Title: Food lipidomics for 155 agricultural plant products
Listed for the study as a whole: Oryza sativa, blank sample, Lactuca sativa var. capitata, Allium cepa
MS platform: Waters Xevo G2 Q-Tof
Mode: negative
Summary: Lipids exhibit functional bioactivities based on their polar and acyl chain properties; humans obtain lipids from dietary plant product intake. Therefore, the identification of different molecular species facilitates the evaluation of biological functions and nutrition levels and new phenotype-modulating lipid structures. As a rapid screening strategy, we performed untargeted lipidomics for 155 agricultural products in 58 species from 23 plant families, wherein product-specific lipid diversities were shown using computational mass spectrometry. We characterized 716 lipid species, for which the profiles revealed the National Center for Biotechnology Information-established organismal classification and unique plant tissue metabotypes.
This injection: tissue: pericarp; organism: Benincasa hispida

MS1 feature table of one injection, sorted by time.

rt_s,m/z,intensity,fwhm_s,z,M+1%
86,187.860,3.5e2,4,-,-
86,223.837,3.2e2,4,-,-
86,136.052,2.4e2,5,-,-
86,134.867,2.0e2,3,-,-
86,206.973,1.9e2,2,-,-
86,180.838,6.0e2,3,-,-
86,341.915,2.3e2,2,-,-
86,125.872,2.0e2,4,-,-
87,263.891,2.8e2,2,-,-
87,119.025,2.1e2,1,-,-
87,322.721,2.6e2,2,-,-
87,144.883,2.0e2,1,-,-
87,160.843,4.3e2,2,-,-
88,257.821,5.7e2,4,-,-
88,179.841,2.0e2,2,-,-
88,137.035,1.9e2,1,-,-
88,199.805,5.8e2,4,-,-
88,303.942,2.5e2,3,-,-
88,562.331,1.7e2,1,-,-
88,214.886,1.7e2,2,-,-
88,474.266,2.6e2,5,-,-
88,341.049,2.1e2,2,-,-
88,130.041,1.9e2,2,-,-
89,160.840,3.4e2,1,-,-
89,107.021,2.4e2,1,-,-
89,341.916,2.0e2,2,-,-
89,138.019,2.0e2,1,-,-
90,223.837,3.3e2,3,-,-
90,220.842,2.2e2,2,-,-
90,263.885,3.3e2,2,-,-
90,144.922,2.6e2,1,-,-
90,137.005,2.1e2,1,-,-
91,324.707,3.0e2,1,-,-
91,223.841,3.2e2,2,-,-
91,299.869,2.5e2,4,-,-
91,158.979,2.6e2,2,-,-
91,243.897,2.6e2,3,-,-
92,257.819,6.4e2,8,-,-
92,144.921,2.4e2,2,-,-
92,106.041,2.0e2,3,-,-
92,669.465,1.9e2,1,-,-
92,341.047,3.1e2,1,-,-
92,513.311,4.6e2,3,-,-
92,297.868,3.5e2,3,-,-
92,160.846,3.3e2,3,-,-
92,187.863,2.4e2,3,-,-
92,561.318,2.4e2,1,-,-
92,164.835,2.2e2,1,-,-
92,141.867,1.8e2,5,-,-
92,178.978,1.8e2,2,-,-
92,305.935,2.1e2,3,-,-
93,259.817,3.2e2,2,-,-
93,162.845,2.7e2,2,-,-
93,144.881,4.6e2,2,-,-
93,320.718,3.7e2,6,-,-
93,576.309,3.8e2,3,-,-
94,549.285,3.8e2,3,-,-
94,261.888,3.6e2,2,-,-
94,560.314,4.6e2,5,-,-
94,162.839,6.6e2,1,-,-
94,326.187,1.7e2,4,-,-
94,303.942,3.1e2,3,-,-
94,143.865,1.7e2,2,-,-
95,107.026,2.2e2,5,-,-
95,142.885,2.3e2,3,-,-
95,158.976,3.4e2,5,-,-
95,261.893,3.3e2,3,-,-
95,224.830,1.8e2,2,-,-
96,255.824,6.0e2,6,-,-
96,136.052,2.1e2,3,-,-
96,341.912,1.9e2,3,-,-
96,144.925,1.9e2,1,-,-
96,125.869,2.5e2,2,-,-
96,263.885,5.7e2,2,-,-
96,123.057,1.7e2,2,-,-
97,263.890,3.3e2,3,-,-
97,320.715,3.1e2,3,-,-
97,137.008,2.7e2,5,-,-
97,158.974,3.0e2,2,-,-
97,217.852,2.1e2,3,-,-
97,223.839,4.6e2,2,-,-
98,322.716,3.6e2,3,-,-
98,216.881,2.6e2,2,-,-
98,187.865,2.2e2,2,-,-
98,222.832,2.6e2,3,-,-
98,261.894,5.1e2,5,-,-
98,178.974,2.8e2,4,-,-
98,180.837,4.7e2,3,-,-
98,116.024,2.9e2,3,-,-
98,144.878,1.8e2,3,-,-
99,199.807,5.7e2,2,-,-
99,476.281,2.8e2,4,-,-
99,137.011,2.3e2,3,-,-
100,259.816,3.0e2,3,-,-
100,118.925,1.8e2,1,-,-
100,243.899,3.7e2,4,-,-
100,303.933,3.9e2,1,-,-
100,107.023,3.6e2,1,-,-
100,299.865,2.3e2,4,-,-
100,142.881,2.0e2,9,-,-
